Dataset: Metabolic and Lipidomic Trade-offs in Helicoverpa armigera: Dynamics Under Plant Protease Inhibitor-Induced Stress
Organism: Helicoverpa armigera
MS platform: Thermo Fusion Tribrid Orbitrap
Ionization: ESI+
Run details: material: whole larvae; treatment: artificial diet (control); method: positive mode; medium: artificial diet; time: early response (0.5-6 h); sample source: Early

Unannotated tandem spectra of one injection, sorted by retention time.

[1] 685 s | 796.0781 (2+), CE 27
86.096	6
146.981	12
184.072	100
185.076	4
623.497	21
624.500	8
747.488	15
748.492	5
784.580	9
806.562	19
807.565	8

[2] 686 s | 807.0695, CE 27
86.096	15
146.981	64
601.515	23
602.518	5
623.497	100
624.500	21
747.489	32
748.492	8

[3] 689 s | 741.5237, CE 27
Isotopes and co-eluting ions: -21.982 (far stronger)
120.965	36
164.007	86
165.011	4
184.072	13
558.510	6
578.519	46
599.497	8
600.501	100
601.514	10
682.501	7
698.476	28
741.516	20

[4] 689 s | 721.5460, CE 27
95.085	4
184.072	41
185.076	7
578.519	24
579.521	19
580.524	100

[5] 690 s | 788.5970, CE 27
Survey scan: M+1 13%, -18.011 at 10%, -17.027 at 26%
184.072	100
185.076	36
186.076	38
187.080	8
603.531	52

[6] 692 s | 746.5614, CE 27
184.072	100
566.547	9
603.531	6
604.534	8
605.538	70

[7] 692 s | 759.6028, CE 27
184.072	100
185.075	13

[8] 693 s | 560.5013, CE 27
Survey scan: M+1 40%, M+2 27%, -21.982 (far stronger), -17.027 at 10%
173.503	2
560.498	100

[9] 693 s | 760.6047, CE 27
184.072	100
185.075	23
186.076	9

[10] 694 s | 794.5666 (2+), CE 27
86.096	13
146.981	36
184.072	30
589.515	17
605.546	12
611.497	91
653.544	8
735.488	76
794.560	100

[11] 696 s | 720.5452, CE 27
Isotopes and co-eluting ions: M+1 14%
95.085	4
184.072	41
185.076	6
577.516	10
578.518	13
579.521	100

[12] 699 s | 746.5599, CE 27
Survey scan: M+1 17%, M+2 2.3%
95.085	4
184.072	35
603.531	9
604.535	12
605.538	100

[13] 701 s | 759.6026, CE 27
184.072	100
185.075	13

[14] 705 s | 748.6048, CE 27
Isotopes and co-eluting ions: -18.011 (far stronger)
184.072	100
185.076	15
607.545	7

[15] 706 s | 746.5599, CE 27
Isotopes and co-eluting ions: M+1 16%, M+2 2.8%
95.085	4
184.072	42
603.531	9
604.534	12
605.537	100

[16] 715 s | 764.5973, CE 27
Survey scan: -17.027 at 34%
86.096	4
184.072	100
185.076	39
186.076	41
187.080	10

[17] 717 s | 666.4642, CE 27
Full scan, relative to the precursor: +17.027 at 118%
440.204	8
441.207	18
442.209	12
496.266	36
497.269	99
498.272	100
552.328	12
553.331	60
554.334	93
609.394	13
610.397	47
666.458	8

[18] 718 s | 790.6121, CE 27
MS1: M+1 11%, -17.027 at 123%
86.096	4
184.072	100
185.076	43
186.076	42
187.080	9
605.545	8

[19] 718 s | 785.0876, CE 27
184.072	100

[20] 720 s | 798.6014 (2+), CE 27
146.981	5
184.072	100
185.076	4
625.512	6
626.516	6
749.504	5
750.507	4
798.597	7
808.578	5
809.581	7

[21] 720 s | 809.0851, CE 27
86.096	17
146.981	70
603.531	26
604.534	5
625.512	100
626.516	20
749.504	36
750.508	8

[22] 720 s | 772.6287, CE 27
184.072	100
631.561	8

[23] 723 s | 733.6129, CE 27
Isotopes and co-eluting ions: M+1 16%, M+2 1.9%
184.072	100
185.076	22
186.076	9

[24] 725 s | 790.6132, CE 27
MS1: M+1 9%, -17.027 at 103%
184.072	100
185.076	42
186.076	42
187.080	10
605.546	7
790.611	4

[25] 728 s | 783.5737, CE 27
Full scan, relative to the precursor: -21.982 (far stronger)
86.096	5
146.981	12
184.072	100
185.076	12
578.518	5
600.499	14
724.491	5
783.564	7

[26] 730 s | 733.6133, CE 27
184.072	100
185.075	7

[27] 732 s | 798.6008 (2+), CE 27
86.096	5
146.981	6
184.072	100
185.076	4
600.568	5
615.549	5
625.512	6
626.516	6
657.577	65
739.537	10
749.504	4
750.507	5
798.604	11
808.578	7
809.581	7

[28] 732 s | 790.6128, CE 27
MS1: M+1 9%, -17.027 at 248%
86.096	4
184.072	100
185.076	42
186.076	40
187.080	10
605.545	7

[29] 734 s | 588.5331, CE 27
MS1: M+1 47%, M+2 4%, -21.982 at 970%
588.418	1
588.529	100
588.640	1

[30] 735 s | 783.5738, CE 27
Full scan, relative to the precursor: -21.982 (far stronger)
86.096	6
146.981	15
184.072	100
185.076	13
578.518	6
600.499	17
724.491	7
783.563	7

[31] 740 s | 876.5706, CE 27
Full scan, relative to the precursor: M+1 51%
86.096	11
146.981	42
603.531	21
625.512	100
749.504	66
808.577	81

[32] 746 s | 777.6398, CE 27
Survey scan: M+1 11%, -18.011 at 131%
184.072	100
185.076	17
186.076	8

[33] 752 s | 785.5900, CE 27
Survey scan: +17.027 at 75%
184.072	100
185.076	12

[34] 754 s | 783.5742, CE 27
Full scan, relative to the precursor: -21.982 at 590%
146.981	5
184.072	100
185.076	12
600.499	6

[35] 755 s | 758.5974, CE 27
85.101	12
184.072	100
185.076	8
337.272	6
338.275	8
339.278	5
617.583	55

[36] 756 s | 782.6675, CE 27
86.096	4
146.981	5
184.072	100
599.497	6

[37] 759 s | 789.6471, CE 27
184.072	100
185.075	12

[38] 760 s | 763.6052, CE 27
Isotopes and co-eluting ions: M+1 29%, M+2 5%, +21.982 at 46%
184.072	100
185.075	14

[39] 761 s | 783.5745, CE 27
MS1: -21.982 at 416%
86.096	5
146.981	6
184.072	100
185.076	12
600.502	7

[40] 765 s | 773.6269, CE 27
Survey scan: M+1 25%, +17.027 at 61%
184.072	100
185.076	12
